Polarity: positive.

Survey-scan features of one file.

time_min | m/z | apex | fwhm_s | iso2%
7.77 | 333.092 | 3.7e4 | 15 | -
7.79 | 252.107 | 4.7e5 | 58 | -
7.79 | 311.108 | 2.0e5 | 32 | -
7.79 | 261.083 | 1.9e5 | 14 | -
7.79 | 459.126 | 1.9e5 | 39 | -
7.79 | 223.100 | 4.3e4 | 40 | -
7.79 | 208.093 | 4.3e4 | 12 | -
7.79 | 296.131 | 3.7e4 | 18 | -
7.82 | 207.124 | 6.4e4 | 61 | -
7.82 | 296.148 | 5.8e4 | 9 | -
7.82 | 465.085 | 5.7e4 | 29 | -
7.82 | 582.146 | 4.5e4 | 26 | -
7.82 | 353.118 | 3.7e4 | 21 | -
7.82 | 291.082 | 3.6e4 | 17 | -
7.82 | 290.134 | 3.4e4 | 8 | -
7.84 | 277.089 | 2.5e5 | 28 | -
7.84 | 218.113 | 9.5e4 | 15 | -
7.84 | 458.130 | 5.1e4 | 34 | -
7.84 | 247.057 | 4.5e4 | 12 | -
7.84 | 271.042 | 4.1e4 | 14 | -
7.84 | 186.076 | 3.9e4 | 32 | -
7.87 | 294.132 | 1.3e5 | 14 | -
7.87 | 257.026 | 1.2e5 | 23 | -
7.87 | 354.128 | 1.0e5 | 18 | -
7.87 | 276.118 | 9.9e4 | 14 | -
7.87 | 463.086 | 8.4e4 | 61 | -
7.87 | 486.063 | 7.5e4 | 33 | -
7.87 | 392.058 | 5.3e4 | 38 | -
7.87 | 274.187 | 4.1e4 | 14 | -
7.87 | 189.985 | 3.7e4 | 11 | -
7.89 | 292.113 | 2.2e5 | 17 | -
7.89 | 201.087 | 1.7e5 | 17 | -
7.89 | 364.156 | 1.4e5 | 20 | -
7.89 | 378.113 | 1.0e5 | 21 | -
7.89 | 211.012 | 8.1e4 | 18 | -
7.89 | 190.082 | 6.7e4 | 18 | -
7.89 | 116.105 | 6.5e4 | 18 | -
7.89 | 388.067 | 5.4e4 | 44 | -
7.89 | 493.097 | 3.5e4 | 9 | -
7.92 | 385.128 | 1.9e5 | 15 | 54
